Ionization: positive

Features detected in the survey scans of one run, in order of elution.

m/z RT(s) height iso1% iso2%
339.118 212 1.5e2 - -
147.047 212 9.4e1 - -
331.132 212 6.3e1 - -
465.104 213 6.5e1 - -
176.968 213 4.3e1 - -
429.040 213 4.1e1 - -
184.987 213 1.6e2 - -
145.956 213 1.1e2 - -
186.983 213 9.1e1 - -
465.111 213 5.0e1 - -
562.055 213 4.6e1 - -
433.119 214 5.2e1 - -
427.154 214 4.4e1 - -
130.160 214 1.3e2 - -
389.219 215 4.6e1 - -
142.992 215 4.5e1 - -
114.961 216 6.1e1 - -
182.966 216 6.5e1 - -
641.173 217 1.3e2 - -
642.186 217 4.6e1 - -
139.989 217 7.2e1 - -
369.118 217 7.1e1 - -
133.978 217 5.0e1 - -
566.037 218 9.1e1 - -
101.967 218 8.6e1 - -
568.033 218 4.6e1 - -
280.084 218 9.1e1 - -
146.065 218 7.4e1 - -
140.995 219 1.1e2 - -
147.048 219 1.1e2 - -
130.970 219 4.4e1 - -
229.154 219 1.2e2 - -
147.937 219 7.4e1 - -
353.136 219 6.1e1 - -
337.140 219 4.5e1 - -
532.059 220 1.6e2 - -
653.090 220 1.5e2 40 -
440.157 220 1.1e2 - -
869.112 220 9.1e1 - -
531.069 220 9.0e1 - -
129.055 220 8.3e1 - -
705.051 220 6.6e1 - -
704.050 220 5.5e1 - -
376.098 220 5.2e1 - -
863.131 220 5.0e1 - -
854.166 220 4.7e1 - -
790.146 220 4.3e1 - -
772.682 220 4.2e1 - -
747.241 221 1.7e2 - -
768.185 221 1.5e2 76 -
649.099 221 1.1e2 - -
1530.387 221 1.0e2 94 61
1505.447 221 9.6e1 - -
831.154 221 9.4e1 83 -
833.132 221 8.4e1 73 -
866.115 221 6.9e1 - -
877.183 221 6.5e1 - -
841.173 221 5.0e1 - -
871.125 221 4.5e1 - -
836.157 221 1.8e2 - -
648.087 221 1.4e2 - -
197.052 221 1.2e2 - -
1226.255 221 1.1e2 - -
849.125 221 7.9e1 - -
867.118 221 7.7e1 82 -
1167.756 221 7.3e1 68 -
1535.867 221 6.4e1 117 -
1105.267 221 5.8e1 - -
838.172 221 5.3e1 - -
832.632 221 4.2e1 - -
835.157 222 7.4e1 - -
1165.757 222 5.5e1 - -
707.053 222 5.1e1 - -
419.584 222 4.6e1 - -
528.063 222 3.9e1 - -
571.090 222 6.1e1 - -
533.064 222 5.1e1 - -
870.127 222 4.4e1 - -
1220.227 223 1.1e2 68 -
477.995 224 6.8e1 - -
397.030 224 6.2e1 - -
483.994 224 5.9e1 - -
293.119 224 7.5e1 - -
521.206 224 5.9e1 - -
505.189 225 1.6e2 - -
773.232 225 5.4e1 - -
866.132 225 7.5e1 - -
177.059 225 5.9e1 - -
506.182 225 4.9e1 - -
538.327 226 1.4e2 33 -
208.072 226 1.1e2 - -
186.971 226 1.1e2 - -
491.049 226 8.7e1 - -
875.166 226 6.9e1 - -
1184.295 226 4.5e1 - -
415.081 226 4.4e1 - -
393.145 226 4.0e1 - -
409.112 226 1.9e2 - -
489.056 226 1.8e2 - -
425.087 226 1.5e2 - -
176.972 226 1.0e2 - -
278.031 226 4.4e1 - -
505.183 227 1.4e2 - -
498.263 227 7.5e1 - -
500.209 228 9.0e1 - -
182.964 228 5.0e1 - -
308.115 228 1.5e2 - -
263.543 228 7.3e1 - -
773.221 228 5.0e1 - -
490.281 228 3.9e1 - -
456.156 229 1.6e2 - -
469.160 229 1.1e2 - -
601.296 229 1.1e2 31 -
233.084 229 8.9e1 - -
304.012 229 4.9e1 - -
757.230 230 5.8e1 - -
536.012 231 9.7e1 - -
113.966 232 1.0e2 - -
538.997 232 9.7e1 - -
207.067 234 2.0e2 - -
322.025 234 1.2e2 - -
489.055 234 5.9e1 - -
443.053 234 5.5e1 - -
440.049 234 4.3e1 - -
630.311 234 1.9e2 42 -
409.113 234 1.2e2 21 -
225.076 234 9.7e1 - -
443.045 234 4.8e1 - -
425.086 235 1.3e2 - -
1053.213 235 1.0e2 - -
714.091 235 9.5e1 - -
737.048 235 4.4e1 - -
633.150 235 1.6e2 - -
667.089 235 1.4e2 - -
1115.196 235 1.1e2 - -
950.132 235 1.1e2 - -
546.057 235 9.4e1 - -
705.089 235 7.7e1 - -
703.070 235 6.9e1 - -
638.618 235 6.4e1 - -
676.314 235 5.8e1 - -
521.028 235 5.2e1 - -
739.050 235 5.0e1 - -
503.028 235 4.9e1 - -
711.092 235 4.6e1 47 -
660.081 235 4.1e1 - -
303.050 236 1.2e2 - -
186.970 236 1.1e2 - -
447.099 236 5.5e1 46 -
717.073 236 5.2e1 - -
609.148 236 5.1e1 - -
145.050 236 4.7e1 - -
706.329 236 1.1e2 35 -
609.140 236 5.0e1 - -
690.332 237 6.4e1 - -
354.119 237 1.1e2 - -
207.140 237 6.5e1 - -
498.262 238 6.1e1 - -
530.253 238 4.6e1 - -
182.966 239 6.0e1 - -
140.954 239 8.4e1 - -
379.097 239 4.5e1 - -
140.996 240 9.4e1 - -
139.992 241 6.0e1 - -
114.961 241 5.4e1 - -
538.198 242 6.0e1 - -
385.028 242 5.4e1 - -
518.019 242 1.4e2 - -
1307.236 242 1.4e2 - -
687.080 242 1.2e2 - -
722.085 242 1.1e2 37 -
379.038 242 7.2e1 - -
1263.230 242 7.1e1 - -
1306.236 242 7.1e1 - -
676.088 242 5.1e1 - -
465.698 242 4.5e1 - -
399.998 243 7.0e1 - -
379.032 243 7.0e1 - -
503.195 243 6.8e1 - -
753.053 243 5.4e1 - -
679.080 243 4.4e1 - -
719.058 243 4.2e1 - -
480.176 244 5.7e1 - -
297.081 244 4.1e1 - -
251.093 245 1.3e2 - -
354.118 246 1.4e2 34 -
138.981 246 1.2e2 - -
595.167 246 5.4e1 - -
207.067 246 1.0e2 - -
156.994 246 5.8e1 - -
169.042 246 5.1e1 - -
787.231 247 9.4e1 - -
711.223 247 6.3e1 - -
147.937 247 6.3e1 - -
788.246 247 4.0e1 - -
641.178 248 6.8e1 - -
140.998 248 9.7e1 - -
164.022 249 9.1e1 - -
609.118 249 7.6e1 - -
105.039 249 4.7e1 - -
186.986 249 6.3e1 - -
303.136 250 1.9e2 - -
741.235 250 1.5e2 38 -
476.308 250 6.9e1 27 -
202.127 250 5.7e1 - -
142.992 250 4.2e1 - -
186.957 250 7.1e1 - -
391.055 250 5.4e1 - -
687.075 251 5.7e1 - -
651.093 252 1.7e2 30 -
491.033 252 1.0e2 - -
1238.265 252 4.9e1 94 -
237.191 252 2.0e2 - -
235.847 252 1.7e2 - -
1211.322 252 1.5e2 72 -
460.028 252 1.4e2 - -
1250.255 252 1.3e2 - -
530.063 252 1.1e2 - -
162.096 252 1.1e2 - -
596.418 252 9.7e1 - -
1189.342 252 7.5e1 - -
1242.253 252 6.2e1 - -
701.073 252 5.8e1 - -
1838.446 252 5.6e1 - -
1649.366 252 5.2e1 - -
346.558 252 3.9e1 - -
1317.231 252 3.9e1 - -
1085.208 253 1.2e2 - -
644.093 253 8.9e1 - -
700.087 253 7.9e1 - -
625.623 253 7.3e1 - -
505.037 253 7.3e1 - -
1086.195 253 7.0e1 - -
813.160 253 6.2e1 - -
811.155 253 5.8e1 - -
971.219 253 5.4e1 - -
503.037 253 5.0e1 - -
1568.392 253 4.9e1 - -
646.097 253 4.3e1 - -
550.596 253 3.9e1 - -
633.129 253 1.4e2 40 17
379.055 253 1.2e2 - -
381.052 253 5.8e1 - -
145.051 253 5.4e1 - -
488.100 253 5.1e1 - -
231.053 253 4.6e1 - -
377.057 253 4.4e1 - -
127.042 253 4.1e1 - -
340.162 253 4.1e1 - -
598.752 254 5.0e1 - -
1097.192 254 7.3e1 - -
723.057 254 7.0e1 - -
721.048 254 5.9e1 - -
1080.190 254 4.6e1 - -
1215.254 254 3.9e1 - -
694.114 255 1.4e2 - -
695.107 255 7.4e1 - -
690.108 255 1.1e2 - -
544.062 255 1.0e2 - -
1037.205 255 5.7e1 - -
251.093 256 1.3e2 - -
1035.203 256 9.1e1 - -
1241.329 256 6.7e1 - -
1129.216 256 1.9e2 68 71
638.131 256 1.6e2 43 -
639.131 256 1.2e2 - -
1274.294 256 8.2e1 - -
441.036 256 6.1e1 - -
562.063 256 5.9e1 - -
948.169 256 4.8e1 - -
1127.208 256 4.5e1 - -
519.047 257 2.0e2 - -
678.096 257 1.9e2 56 -
681.107 257 1.2e2 39 -
978.165 257 1.2e2 - -
1143.226 257 1.0e2 57 -
1303.280 257 1.0e2 - -
521.044 257 9.9e1 - -
730.105 257 8.6e1 - -
652.126 257 8.5e1 - -
361.561 257 5.7e1 - -
1146.229 257 4.5e1 - -
145.048 257 4.2e1 - -
717.074 257 6.3e1 - -
967.162 258 6.0e1 - -
1261.255 259 1.4e2 58 65
617.172 259 1.2e2 - -
719.067 259 6.9e1 - -
1115.204 259 6.3e1 - -
1295.268 259 5.6e1 - -
1289.263 259 5.5e1 72 -
969.160 259 4.5e1 - -
706.091 259 1.3e2 53 23
543.259 259 1.0e2 - -
635.154 259 1.0e2 - -
950.128 259 8.8e1 94 -
427.038 259 5.4e1 - -
703.062 259 5.2e1 - -
560.257 259 4.6e1 - -
736.051 259 3.9e1 - -
502.024 260 1.7e2 41 -
576.261 260 1.3e2 29 -
384.019 260 1.1e2 - -
379.034 260 9.5e1 - -
542.255 260 9.1e1 - -
385.028 260 6.7e1 - -
520.338 260 6.5e1 - -
739.054 260 5.5e1 - -
503.040 260 5.4e1 - -
1070.181 260 5.1e1 - -
737.051 260 4.9e1 70 -
672.081 260 4.8e1 - -
746.322 260 1.5e2 - -
617.347 260 9.0e1 33 -
460.029 260 4.7e1 - -
140.994 261 1.0e2 - -
617.341 261 7.7e1 38 -
641.180 261 9.4e1 - -
202.126 261 5.6e1 - -
202.128 262 5.3e1 - -
114.960 262 3.9e1 - -
771.247 262 1.2e2 - -
697.096 262 4.1e1 - -
140.998 263 7.6e1 - -
597.175 263 9.5e1 - -
186.958 263 5.7e1 - -
128.953 264 4.6e1 - -
147.936 265 6.5e1 - -
206.082 265 1.7e2 - -
233.092 265 1.3e2 - -
223.108 265 1.2e2 - -
484.248 265 8.7e1 - -
333.094 265 8.3e1 - -
401.022 265 5.0e1 - -
440.053 265 4.4e1 - -
512.214 266 6.1e1 - -
178.087 266 4.8e1 - -
182.962 266 4.6e1 - -
178.995 266 4.8e1 - -
536.998 267 9.5e1 - -
411.140 267 4.7e1 - -
140.954 268 8.0e1 - -
237.072 268 6.1e1 - -
114.958 268 4.8e1 - -
420.763 268 5.0e1 - -
741.230 269 9.4e1 45 -
189.127 269 3.9e1 - -
207.140 270 1.3e2 - -
147.045 270 1.0e2 - -
225.150 270 7.3e1 - -
181.124 270 4.8e1 - -
711.188 270 1.6e2 - -
142.990 270 4.9e1 - -
707.059 272 1.0e2 - -
1157.351 272 1.9e2 44 -
959.277 272 1.7e2 - -
342.216 272 1.5e2 - -
163.134 272 1.2e2 - -
705.059 272 9.4e1 - -
961.274 272 8.8e1 - -
704.059 272 7.3e1 - -
1503.849 272 6.9e1 - -
1282.228 272 6.7e1 - -
1502.349 272 6.5e1 119 -
1763.977 272 6.3e1 97 -
331.197 272 5.4e1 - -
1789.437 273 1.4e2 98 -
582.052 273 1.3e2 - -
434.441 273 1.3e2 - -
1285.231 273 1.2e2 - -
1206.274 273 1.0e2 - -
1283.246 273 9.5e1 - -
1284.231 273 7.5e1 - -
1788.439 273 6.5e1 - -
1798.435 273 5.6e1 - -
1139.189 273 5.3e1 - -
1279.232 273 5.3e1 77 79
1288.247 273 4.8e1 - -
1212.771 273 4.3e1 - -
363.146 273 2.0e2 25 -
1210.260 273 1.6e2 - -
533.057 273 1.2e2 - -
1181.338 273 1.2e2 - -
534.054 273 9.1e1 - -
434.787 273 7.7e1 - -
1163.356 273 7.5e1 73 -
925.156 273 7.2e1 - -
1849.364 273 7.0e1 - -
646.104 273 6.7e1 - -
1359.348 273 6.6e1 - -
1219.266 273 5.8e1 - -
669.120 273 5.4e1 - -
1642.370 273 4.8e1 - -
674.120 274 1.8e2 39 -
528.064 274 1.8e2 38 -
696.134 274 9.9e1 - -
695.142 274 7.9e1 - -
528.207 274 5.4e1 - -
637.097 274 4.6e1 - -
735.332 274 4.0e1 - -
